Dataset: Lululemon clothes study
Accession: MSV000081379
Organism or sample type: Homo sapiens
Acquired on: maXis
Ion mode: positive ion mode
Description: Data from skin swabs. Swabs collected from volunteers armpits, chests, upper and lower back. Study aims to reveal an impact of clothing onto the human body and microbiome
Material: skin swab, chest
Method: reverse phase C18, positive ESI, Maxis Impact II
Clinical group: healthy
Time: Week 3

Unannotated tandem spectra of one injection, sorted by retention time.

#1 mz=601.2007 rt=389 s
#Peak m/z, int
601.203, 100.00
381.092, 34.50
556.340, 30.42
599.360, 26.90
519.386, 23.97
361.206, 21.06
288.132, 20.47
241.198, 19.89
180.177, 19.30
517.373, 19.30
568.380, 19.30
518.374, 18.13
121.103, 17.54
177.113, 17.54
289.151, 17.54
329.174, 17.54
203.186, 16.96
234.082, 16.96
521.384, 16.96
599.417, 16.96
319.220, 16.37
415.262, 16.37

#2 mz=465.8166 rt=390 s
#Peak m/z, int
463.302, 100.00
289.161, 70.26
386.294, 68.90
373.218, 67.58
457.308, 67.58
385.291, 66.21
177.109, 62.16
173.016, 58.11
314.226, 54.05
89.060, 50.00
391.206, 50.00
133.084, 48.66
99.115, 47.29
371.245, 47.29
457.811, 47.29
333.189, 45.95
444.163, 45.95
277.214, 44.60
463.254, 44.60
134.083, 43.24
145.104, 43.24
291.104, 43.24

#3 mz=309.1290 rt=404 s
#Peak m/z, int
309.131, 100.00
237.220, 10.85
111.117, 7.78
135.114, 7.55
179.155, 7.55
93.063, 7.31
111.060, 6.84
137.112, 6.84
121.104, 6.60
195.172, 6.37
293.117, 6.37
167.109, 5.90
291.238, 4.95
291.164, 4.72
307.220, 3.30
306.984, 2.83

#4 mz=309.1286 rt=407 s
#Peak m/z, int
309.129, 100.00
217.196, 8.25
163.109, 6.56
121.101, 5.92
109.102, 5.71
164.125, 5.50
218.864, 5.50
237.213, 4.23
181.155, 4.02
307.245, 4.02
95.086, 3.81
125.152, 3.81
307.211, 3.17
97.956, 2.54

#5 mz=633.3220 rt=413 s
#Peak m/z, int
633.326, 100.00
133.089, 14.33
529.379, 10.68
177.101, 10.39
513.380, 10.39
240.146, 9.27
387.277, 9.27
409.170, 8.99
514.378, 8.43
243.127, 8.15
381.306, 8.15
631.331, 8.15
239.079, 7.87
268.166, 7.87
315.185, 7.87
449.739, 7.87
294.179, 7.59
436.347, 7.59
443.364, 7.59
550.428, 7.59
353.161, 7.31
221.141, 7.03

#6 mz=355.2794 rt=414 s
#Peak m/z, int
355.279, 100.00
263.234, 14.70
163.145, 12.66
262.044, 11.83
181.079, 11.43
264.082, 11.02
337.241, 11.02
338.273, 11.02
332.311, 10.61
117.055, 10.21
142.932, 10.21
264.250, 10.21
245.227, 9.80
353.158, 9.80
152.145, 9.39
79.021, 8.98
151.110, 8.98
240.096, 8.98
353.266, 8.98
225.157, 8.57
245.034, 8.16
138.135, 7.76

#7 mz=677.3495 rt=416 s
#Peak m/z, int
677.350, 100.00
557.387, 20.35
405.223, 16.85
337.102, 14.38
361.345, 13.68
659.410, 13.68
424.341, 13.33
259.160, 12.63
140.059, 11.93
597.437, 11.93
381.290, 10.88
451.320, 10.88
363.221, 10.53
379.267, 10.53
163.106, 9.83
259.109, 9.47
275.150, 9.47
437.333, 9.47
447.267, 9.47
558.413, 9.47
213.107, 9.12
234.119, 9.12

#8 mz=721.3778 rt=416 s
#Peak m/z, int
721.375, 100.00
602.437, 15.86
601.432, 13.27
97.100, 12.94
719.363, 11.65
175.100, 11.33
313.198, 10.36
396.313, 10.36
374.064, 10.03
282.141, 9.39
386.182, 9.39
145.104, 9.06
223.124, 9.06
333.238, 9.06
621.420, 9.06
581.960, 8.74
622.418, 8.74
189.112, 8.42
285.180, 8.42
383.252, 8.42
428.198, 8.42
141.161, 7.77

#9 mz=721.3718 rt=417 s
#Peak m/z, int
721.377, 100.00
602.421, 22.56
144.077, 17.44
601.426, 16.17
673.868, 16.17
196.129, 15.75
237.183, 14.89
719.397, 14.04
719.457, 13.62
516.138, 12.77
457.309, 12.34
239.076, 11.91
287.144, 11.91
604.445, 11.91
641.466, 11.91
329.202, 11.49
336.276, 11.49
603.424, 11.49
641.499, 11.49
293.144, 11.07
621.435, 11.07
304.150, 10.64

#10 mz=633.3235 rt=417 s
#Peak m/z, int
633.327, 100.00
513.380, 48.83
146.106, 27.12
316.204, 26.37
227.058, 24.80
243.120, 24.04
317.171, 24.04
337.245, 23.25
427.360, 23.25
458.229, 23.25
211.207, 22.49
332.177, 21.70
121.101, 20.94
233.139, 20.15
375.217, 19.38
413.354, 19.38
213.127, 18.60
337.175, 18.60
225.136, 17.83
250.151, 17.83
314.189, 17.83
427.214, 17.83

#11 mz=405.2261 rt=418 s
#Peak m/z, int
325.267, 100.00
326.267, 25.12
111.115, 20.95
152.110, 20.95
403.413, 20.42
203.181, 17.80
125.089, 16.75
308.230, 16.75
231.170, 14.66
156.927, 14.14
403.281, 14.14
165.050, 13.61
145.121, 12.56
179.142, 9.95
337.794, 9.42
255.225, 8.90
402.226, 8.90
391.353, 8.37
326.226, 7.86

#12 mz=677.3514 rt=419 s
#Peak m/z, int
677.357, 100.00
557.406, 33.52
557.396, 21.39
221.138, 20.81
255.133, 20.23
457.317, 20.23
379.267, 19.08
469.354, 18.49
185.073, 17.92
377.206, 17.35
545.281, 16.76
95.047, 16.19
143.106, 16.19
171.102, 15.61
450.169, 15.61
564.429, 15.61
623.422, 15.61
639.400, 15.61
347.221, 15.03
385.177, 15.03
487.337, 15.03
665.422, 15.03

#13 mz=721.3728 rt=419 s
#Peak m/z, int
721.377, 100.00
601.425, 22.79
235.181, 18.60
223.049, 15.81
389.083, 14.88
718.489, 14.88
363.190, 13.95
441.215, 13.95
657.927, 13.49
325.288, 13.02
326.053, 13.02
235.129, 12.56
256.056, 12.56
331.190, 12.56
375.213, 12.09
377.261, 12.09
609.395, 12.09
688.504, 12.09
337.117, 11.63
687.397, 11.16
309.242, 10.70
377.164, 10.70

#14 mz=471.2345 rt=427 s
#Peak m/z, int
471.236, 100.00
133.085, 21.98
391.336, 21.98
377.342, 15.09
89.063, 13.79
195.122, 13.79
85.102, 12.93
107.086, 12.93
239.147, 12.50
329.316, 12.07
98.046, 11.64
171.115, 11.21
285.297, 11.21
457.164, 11.21
218.092, 10.78
305.081, 10.78
451.218, 10.78
245.190, 10.35
370.192, 10.35
431.233, 10.35
455.369, 9.91
207.063, 9.05

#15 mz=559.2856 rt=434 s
#Peak m/z, int
559.288, 100.00
183.103, 13.20
479.338, 13.20
259.168, 11.22
439.316, 10.89
319.231, 10.56
524.098, 10.56
279.164, 10.23
172.987, 9.90
235.165, 9.90
337.109, 9.57
557.402, 9.24
137.060, 8.91
283.171, 8.91
349.305, 8.91
545.340, 8.91
177.116, 8.58
237.066, 8.25
255.139, 8.25
303.219, 8.25
439.341, 8.25
479.392, 8.25

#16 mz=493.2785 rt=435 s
#Peak m/z, int
413.323, 100.00
414.323, 28.03
257.243, 10.60
493.276, 10.60
283.170, 9.94
183.014, 8.17
431.219, 6.84
391.959, 6.40
177.113, 6.18
289.215, 6.18
491.372, 6.18
269.223, 5.74
316.147, 5.74
393.341, 5.74
413.252, 5.30
471.197, 5.30
395.314, 4.86
491.332, 4.42
175.108, 4.19
203.180, 4.19
424.259, 4.19
227.130, 3.97

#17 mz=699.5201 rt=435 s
#Peak m/z, int
699.513, 100.00
177.112, 31.57
356.225, 31.57
237.145, 30.71
348.246, 28.96
576.390, 28.08
89.061, 27.20
175.097, 26.32
221.135, 25.44
353.213, 25.44
573.219, 25.44
503.296, 23.68
147.119, 22.80
255.226, 22.80
261.116, 22.80
413.150, 22.80
133.082, 21.06
421.229, 21.06
457.325, 21.06
329.306, 20.18
337.091, 20.18
381.231, 20.18

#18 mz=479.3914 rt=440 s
#Peak m/z, int
479.387, 100.00
177.112, 46.80
89.062, 46.09
133.085, 43.26
155.179, 41.14
285.276, 41.14
221.136, 39.72
283.164, 38.31
329.306, 36.89
135.103, 27.66
90.066, 24.11
134.087, 24.11
286.286, 24.11
183.119, 23.40
435.340, 23.40
197.224, 22.69
344.167, 22.69
243.254, 21.28
131.075, 20.57
265.177, 19.86
435.350, 18.44
239.152, 17.72

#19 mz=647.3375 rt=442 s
#Peak m/z, int
647.342, 100.00
527.391, 16.96
567.438, 6.61
567.378, 6.29
239.086, 5.86
528.396, 5.55
479.332, 3.73
265.109, 3.63
282.271, 3.41
644.379, 3.41
229.194, 3.31
243.114, 3.20
177.111, 3.09
308.244, 2.98
319.256, 2.98
545.359, 2.98
285.277, 2.88
451.125, 2.77
529.396, 2.77
371.242, 2.67
627.456, 2.67
147.119, 2.56

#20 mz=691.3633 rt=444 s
#Peak m/z, int
691.368, 100.00
571.420, 14.28
572.418, 6.90
527.382, 5.63
689.452, 4.92
589.429, 4.05
612.470, 3.81
371.177, 3.02
309.130, 2.78
294.274, 2.70
590.431, 2.54
287.066, 2.38
319.041, 2.38
131.070, 2.22
265.112, 2.22
285.284, 2.22
689.398, 2.22
133.091, 2.14
327.135, 2.14
375.271, 2.14
591.433, 2.14
367.266, 2.06

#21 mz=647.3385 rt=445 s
#Peak m/z, int
647.341, 100.00
528.392, 17.07
527.393, 14.28
527.439, 7.42
337.252, 6.68
567.409, 6.49
547.211, 5.94
331.164, 5.38
567.447, 5.19
499.359, 5.01
272.253, 4.82
133.089, 4.64
229.154, 4.64
267.119, 4.45
303.236, 4.45
396.320, 4.45
483.371, 4.45
575.993, 4.45
177.103, 4.27
243.120, 4.27
265.102, 4.27
286.064, 4.27

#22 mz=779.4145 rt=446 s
#Peak m/z, int
779.420, 100.00
659.467, 15.38
660.473, 11.88
678.486, 7.56
327.136, 6.75
677.475, 6.34
89.063, 5.53
347.261, 4.05
661.461, 4.05
497.771, 3.78
166.093, 3.64
463.315, 3.64
287.143, 3.38
357.199, 3.38
371.157, 3.38
454.340, 3.38
467.284, 3.38
483.352, 3.38
309.129, 3.24
693.990, 3.24
529.221, 3.10
661.418, 3.10

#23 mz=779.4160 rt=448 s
#Peak m/z, int
779.422, 100.00
659.467, 14.10
678.487, 10.30
679.474, 8.32
660.479, 7.90
135.104, 4.94
464.242, 4.79
777.523, 4.79
225.154, 4.51
297.923, 4.51
680.500, 4.51
341.195, 4.37
703.725, 4.37
157.119, 3.95
691.381, 3.95
716.568, 3.95
363.254, 3.81
527.372, 3.67
707.507, 3.67
226.276, 3.52
393.013, 3.52
487.306, 3.52

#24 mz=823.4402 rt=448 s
#Peak m/z, int
823.445, 100.00
820.536, 26.20
703.494, 18.38
722.518, 11.58
723.497, 10.83
819.552, 10.83
691.373, 10.58
704.508, 9.57
143.098, 8.56
208.058, 8.06
227.091, 8.06
207.019, 7.56
821.523, 7.31
789.144, 7.06
435.265, 6.80
743.497, 6.80
618.072, 6.55
179.136, 6.30
321.159, 6.30
724.533, 6.30
379.274, 6.05
660.475, 6.05

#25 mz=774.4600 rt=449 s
#Peak m/z, int
677.483, 100.00
678.486, 73.39
679.489, 20.61
378.747, 16.58
97.102, 15.08
397.230, 15.08
577.343, 14.58
680.497, 14.58
682.358, 14.58
177.106, 14.07
103.077, 13.56
570.040, 13.56
358.210, 13.06
147.098, 12.56
281.247, 12.56
441.222, 12.56
757.447, 12.56
489.199, 12.06
327.267, 11.56
519.346, 11.56
279.125, 11.05
314.987, 11.05

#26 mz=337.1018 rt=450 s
#Peak m/z, int
337.102, 100.00
313.177, 16.35
335.262, 13.94
311.846, 12.50
335.177, 10.10
97.106, 9.14

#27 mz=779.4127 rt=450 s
#Peak m/z, int
779.418, 100.00
659.474, 16.03
678.521, 10.28
660.460, 10.05
133.076, 9.57
109.075, 8.37
239.091, 8.14
760.438, 8.14
109.102, 7.65
177.110, 6.70
691.361, 6.46
693.378, 6.46
775.630, 6.46
133.083, 6.22
441.248, 5.98
616.456, 5.98
521.286, 5.74
680.489, 5.74
776.611, 5.74
777.522, 5.74
253.158, 5.50
265.102, 5.50

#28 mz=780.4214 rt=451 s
#Peak m/z, int
780.424, 100.00
659.469, 61.43
660.473, 19.79
458.362, 18.22
115.083, 17.71
287.269, 16.14
453.327, 16.14
777.468, 16.14
242.165, 15.11
467.281, 15.11
460.171, 13.02
659.410, 13.02
680.486, 13.02
284.840, 12.50
569.660, 12.50
701.509, 12.50
751.535, 12.50
309.141, 11.98
211.146, 11.46
777.064, 11.46
544.403, 10.94
401.025, 10.42

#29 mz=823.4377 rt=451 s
#Peak m/z, int
823.448, 100.00
703.488, 18.73
722.505, 14.74
265.105, 13.55
704.512, 12.75
721.466, 12.75
820.625, 12.75
723.518, 11.56
508.282, 11.16
549.923, 10.75
659.282, 10.75
509.365, 10.36
587.372, 10.36
513.350, 9.96
551.951, 9.56
703.436, 9.56
745.607, 9.56
284.192, 9.16
397.269, 9.16
529.324, 9.16
754.710, 9.16
158.975, 8.76

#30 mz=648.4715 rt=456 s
#Peak m/z, int
648.471, 100.00
177.185, 5.52
337.069, 5.52
125.074, 5.15
173.098, 5.15
143.106, 4.97
309.140, 4.97
566.413, 4.97
646.378, 4.97
227.139, 4.79
480.416, 4.60
527.382, 4.60
297.185, 4.42
441.227, 4.42
637.035, 4.42
527.437, 4.24
567.385, 4.24
592.810, 4.24
265.093, 4.05
293.165, 4.05
573.416, 4.05
615.472, 4.05

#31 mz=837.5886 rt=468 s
#Peak m/z, int
837.593, 100.00
513.201, 26.61
833.643, 26.61
133.087, 23.39
528.256, 23.39
270.135, 20.17
494.933, 19.36
834.552, 19.36
398.266, 16.93
241.106, 16.13
416.079, 16.13
359.209, 15.32
475.318, 15.32
776.253, 15.32
671.560, 14.51
835.576, 14.51
501.998, 13.71
795.227, 13.71
834.697, 13.71
345.206, 12.10
508.367, 12.10
750.553, 12.10

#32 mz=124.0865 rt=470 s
#Peak m/z, int
124.087, 100.00
98.094, 28.12
109.502, 4.69

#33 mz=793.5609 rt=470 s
#Peak m/z, int
793.568, 100.00
791.545, 20.12
113.099, 18.93
153.092, 18.93
789.576, 18.35
325.069, 17.75
783.227, 17.16
633.692, 16.56
442.290, 15.38
475.214, 14.79
713.512, 13.61
731.632, 13.61
790.858, 13.61
184.072, 13.01
203.116, 13.01
370.315, 12.43
465.196, 12.43
785.759, 11.83
414.245, 10.65
395.184, 10.06
604.381, 10.06
670.234, 10.06

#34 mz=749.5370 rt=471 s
#Peak m/z, int
749.535, 100.00
232.100, 8.97
117.091, 8.46
421.270, 7.95
284.117, 7.69
535.309, 7.43
133.079, 6.92
103.076, 6.67
729.553, 6.67
227.127, 6.41
575.314, 5.90
693.220, 5.64
455.296, 5.13
366.145, 4.87
427.349, 4.87
523.265, 4.87
747.466, 4.87
745.605, 4.61
319.203, 4.36
365.143, 4.36
377.260, 4.36
407.290, 4.36

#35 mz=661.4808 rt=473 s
#Peak m/z, int
661.486, 100.00
289.253, 8.26
315.315, 8.26
600.148, 8.26
583.473, 8.00
659.549, 8.00
613.634, 7.73
643.085, 7.46
394.206, 7.20
441.239, 7.20
505.328, 7.20
641.495, 6.93
109.106, 6.40
115.075, 6.40
371.192, 6.40
449.029, 6.40
487.319, 6.40
659.459, 6.40
176.134, 6.13
186.119, 6.13
631.432, 6.13
333.208, 5.87

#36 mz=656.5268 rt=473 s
#Peak m/z, int
656.532, 100.00
117.091, 36.84
133.085, 35.79
177.112, 33.15
640.499, 29.47
339.116, 21.06
436.732, 18.95
639.497, 18.95
89.063, 18.42
131.072, 16.85
233.181, 16.32
653.393, 15.78
240.120, 15.26
175.150, 14.73
310.194, 14.73
581.406, 14.21
641.505, 14.21
341.169, 13.16
448.198, 12.63
474.367, 12.63
605.453, 12.10
561.352, 11.58

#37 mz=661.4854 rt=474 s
#Peak m/z, int
661.487, 100.00
117.088, 4.03
657.530, 3.51
569.858, 3.31
394.270, 3.20
191.067, 3.10
658.536, 3.10
115.079, 3.00
621.431, 2.89
297.315, 2.79
379.254, 2.79
196.068, 2.58
233.173, 2.58
388.223, 2.58
643.373, 2.48
175.129, 2.38
313.194, 2.38
319.043, 2.38
455.224, 2.38
534.379, 2.38
562.367, 2.38
635.904, 2.38

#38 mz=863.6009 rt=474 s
#Peak m/z, int
863.605, 100.00
860.667, 15.11
859.633, 10.43
549.315, 10.07
763.279, 10.07
348.168, 9.71
842.653, 9.71
860.886, 9.35
861.821, 9.35
177.106, 8.99
859.297, 8.99
531.276, 8.28
671.378, 7.92
249.106, 7.56
547.394, 7.56
529.346, 7.20
831.080, 7.20
351.296, 6.84
523.265, 6.84
861.984, 6.84
336.097, 6.48
546.639, 6.48

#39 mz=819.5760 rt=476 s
#Peak m/z, int
819.582, 100.00
816.636, 7.66
816.600, 4.74
623.292, 4.60
574.317, 4.18
551.292, 4.04
89.058, 3.62
177.114, 3.62
173.153, 3.48
720.337, 3.48
223.103, 3.20
244.124, 3.06
669.059, 3.06
767.406, 3.06
275.110, 2.93
123.079, 2.79
430.248, 2.79
815.566, 2.79
815.636, 2.79
648.430, 2.65
698.511, 2.65
725.424, 2.51

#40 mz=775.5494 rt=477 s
#Peak m/z, int
775.552, 100.00
140.063, 8.10
441.218, 7.69
179.165, 6.48
220.123, 5.67
744.698, 5.67
773.120, 5.67
461.008, 5.47
542.151, 5.47
548.853, 5.47
582.430, 5.26
336.145, 5.06
467.250, 5.06
771.582, 5.06
772.626, 5.06
417.253, 4.86
457.700, 4.86
757.529, 4.66
771.493, 4.66
427.337, 4.45
691.475, 4.25
592.285, 4.05

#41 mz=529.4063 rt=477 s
#Peak m/z, int
529.407, 100.00
449.387, 11.11
451.412, 4.34
177.114, 3.96
223.174, 3.96
339.798, 3.96
450.444, 3.96
239.145, 3.70
145.104, 3.45
195.107, 3.45
97.102, 3.19
378.859, 3.19
409.326, 3.19
343.313, 3.07
461.286, 3.07
243.291, 2.94
376.189, 2.81
386.178, 2.81
450.393, 2.81
526.436, 2.68
281.134, 2.43
335.805, 2.30

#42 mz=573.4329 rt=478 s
#Peak m/z, int
573.430, 100.00
493.405, 17.10
283.175, 15.14
145.123, 12.17
451.472, 12.17
414.690, 8.55
529.355, 8.55
537.995, 8.55
571.276, 8.55
369.992, 7.89
528.993, 7.89
237.118, 7.57
283.148, 7.57
365.136, 7.24
249.118, 6.91
357.234, 6.91
553.477, 6.91
494.441, 6.25
201.162, 5.92
217.164, 5.92
512.416, 5.92
453.348, 5.59

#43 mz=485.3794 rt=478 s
#Peak m/z, int
485.381, 100.00
117.091, 17.54
173.153, 13.89
115.111, 11.61
81.032, 11.16
405.356, 9.56
175.134, 9.11
97.102, 8.89
106.037, 8.43
195.118, 7.75
101.099, 7.29
233.060, 7.29
413.382, 7.29
231.164, 7.06
174.152, 6.60
116.113, 6.38
247.183, 6.15
483.235, 6.15
466.399, 5.92
233.176, 5.69
386.248, 5.69
405.432, 5.69

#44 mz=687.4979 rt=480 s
#Peak m/z, int
687.502, 100.00
117.096, 5.87
195.185, 5.14
645.179, 5.14
684.617, 5.14
111.119, 4.59
303.227, 4.59
489.353, 4.40
341.331, 4.22
604.451, 4.22
684.559, 4.22
603.448, 4.04
669.420, 3.85
682.087, 3.85
357.226, 3.67
481.268, 3.67
608.344, 3.67
685.565, 3.67
95.051, 3.49
473.895, 3.49
685.180, 3.49
685.509, 3.49

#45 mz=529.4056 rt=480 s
#Peak m/z, int
529.405, 100.00
267.735, 20.84
177.107, 19.79
449.390, 19.27
133.084, 16.66
311.196, 16.66
145.107, 15.10
512.462, 14.06
449.317, 13.54
288.069, 10.94
393.744, 10.94
387.169, 10.42
450.384, 10.42
465.196, 10.42
447.259, 9.89
193.016, 9.38
499.360, 8.86
386.734, 8.33
527.557, 8.33
381.302, 7.29
527.154, 6.77
506.882, 3.12

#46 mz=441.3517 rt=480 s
#Peak m/z, int
441.355, 100.00
250.999, 15.66
198.129, 14.65
368.306, 11.61
379.321, 11.11
232.884, 10.10
361.280, 9.59
438.717, 7.07
423.444, 6.57
425.360, 5.55
162.903, 4.54
322.818, 3.53

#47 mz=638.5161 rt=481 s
#Peak m/z, int
638.517, 100.00
559.417, 37.06
621.494, 20.69
117.090, 15.94
615.127, 15.94
131.066, 15.09
184.891, 14.22
622.492, 14.22
133.083, 13.37
177.113, 13.37
137.140, 12.93
634.550, 12.93
255.229, 12.50
555.478, 12.07
372.241, 11.21
586.625, 11.21
208.078, 10.78
353.207, 10.78
635.413, 10.35
383.327, 9.91
600.823, 9.48
260.097, 9.05

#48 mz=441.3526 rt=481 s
#Peak m/z, int
441.354, 100.00
93.075, 14.47
267.169, 13.62
324.818, 12.77
151.100, 10.64
420.952, 9.79
152.103, 8.51
362.330, 7.66
361.322, 7.23
394.840, 6.38
401.731, 5.11
244.006, 3.41

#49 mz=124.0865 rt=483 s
#Peak m/z, int
124.087, 100.00
123.972, 19.62
124.056, 18.98
123.093, 17.09
124.036, 13.93

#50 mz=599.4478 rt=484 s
#Peak m/z, int
599.446, 100.00
234.174, 20.73
334.701, 17.10
457.241, 16.06
484.659, 14.50
500.344, 14.50
291.126, 13.48
325.205, 13.48
516.441, 13.48
516.386, 12.95
596.486, 12.95
315.960, 11.91
334.176, 11.91
349.269, 8.81
597.556, 8.81
261.103, 8.29
471.375, 7.77
597.512, 7.77
409.266, 7.25
574.628, 7.25
596.408, 7.25
520.345, 6.74

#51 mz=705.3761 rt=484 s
#Peak m/z, int
705.385, 100.00
405.299, 18.90
585.432, 18.90
604.451, 17.87
474.294, 12.72
662.558, 11.68
625.491, 10.65
453.382, 9.62
115.075, 9.28
450.330, 9.28
337.252, 8.94
703.789, 8.94
131.034, 8.59
481.364, 7.90
506.402, 7.56
307.151, 7.21
415.263, 7.21
586.425, 7.21
603.451, 7.21
703.475, 7.21
361.265, 6.87
601.423, 6.19

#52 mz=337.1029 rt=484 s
#Peak m/z, int
337.104, 100.00
334.599, 19.30
229.342, 18.42

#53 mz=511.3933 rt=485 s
#Peak m/z, int
511.395, 100.00
133.082, 13.53
493.407, 12.10
231.203, 10.32
415.043, 9.61
233.081, 8.90
167.106, 7.83
427.332, 7.12
509.561, 7.12
369.268, 6.76
495.419, 6.76
507.361, 6.76
508.556, 6.76
254.277, 5.69
485.299, 5.34
428.337, 4.27
509.390, 2.85
494.546, 2.49

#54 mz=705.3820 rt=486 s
#Peak m/z, int
705.384, 100.00
703.490, 21.52
585.431, 21.09
586.438, 18.98
284.984, 18.14
177.111, 12.24
602.448, 12.24
668.285, 11.82
389.153, 10.97
437.386, 10.97
505.711, 10.55
513.362, 10.55
330.925, 10.13
542.391, 10.13
606.440, 9.70
626.472, 9.28
685.424, 8.86
368.381, 8.44
587.431, 8.44
625.496, 8.44
233.075, 8.01
565.360, 8.01

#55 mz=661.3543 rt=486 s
#Peak m/z, int
661.359, 100.00
337.270, 22.91
453.360, 20.14
658.958, 18.75
225.115, 16.66
221.084, 15.97
133.084, 15.28
490.242, 15.28
257.131, 13.89
266.134, 13.89
283.131, 13.89
541.344, 13.89
541.409, 13.89
658.381, 13.89
269.173, 13.20
365.307, 13.20
414.434, 13.20
581.405, 13.20
392.310, 12.50
483.366, 12.50
617.918, 11.80
243.107, 11.11

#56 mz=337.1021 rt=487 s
#Peak m/z, int
337.101, 100.00
171.034, 28.08
221.881, 21.06
335.272, 16.66
130.132, 5.26

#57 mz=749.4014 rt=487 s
#Peak m/z, int
749.406, 100.00
629.445, 30.05
747.523, 29.44
705.469, 23.93
283.259, 21.47
299.158, 21.47
626.428, 20.86
324.802, 19.63
385.012, 19.63
669.509, 19.02
253.170, 17.79
570.486, 17.79
125.096, 16.56
175.094, 16.56
442.352, 16.56
319.224, 15.33
464.319, 15.33
564.139, 15.33
620.391, 14.72
385.289, 14.11
469.353, 14.11
647.466, 14.11

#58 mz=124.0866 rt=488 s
#Peak m/z, int
124.087, 100.00
124.033, 20.40
123.088, 13.16

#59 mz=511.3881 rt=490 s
#Peak m/z, int
173.152, 100.00
233.175, 64.40
115.110, 57.52
117.092, 50.68
231.191, 45.90
511.393, 42.46
349.280, 39.72
309.222, 31.52
387.305, 30.81
82.059, 30.13
249.207, 28.76
175.135, 27.39
118.102, 26.71
99.064, 24.66
214.151, 24.66
356.778, 24.66
174.179, 21.92
175.158, 21.92
251.186, 21.23
99.049, 19.86
81.034, 19.18
501.396, 19.18

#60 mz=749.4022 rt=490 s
#Peak m/z, int
749.410, 100.00
629.461, 31.96
367.751, 13.54
243.176, 13.16
648.470, 12.78
317.029, 11.65
183.108, 10.90
645.451, 10.90
174.134, 10.53
178.114, 10.53
283.084, 10.53
385.250, 10.53
351.289, 10.15
459.291, 10.15
647.456, 9.77
747.548, 9.40
243.281, 8.65
461.243, 8.65
649.226, 8.65
207.874, 7.89
365.132, 7.89
474.905, 7.52
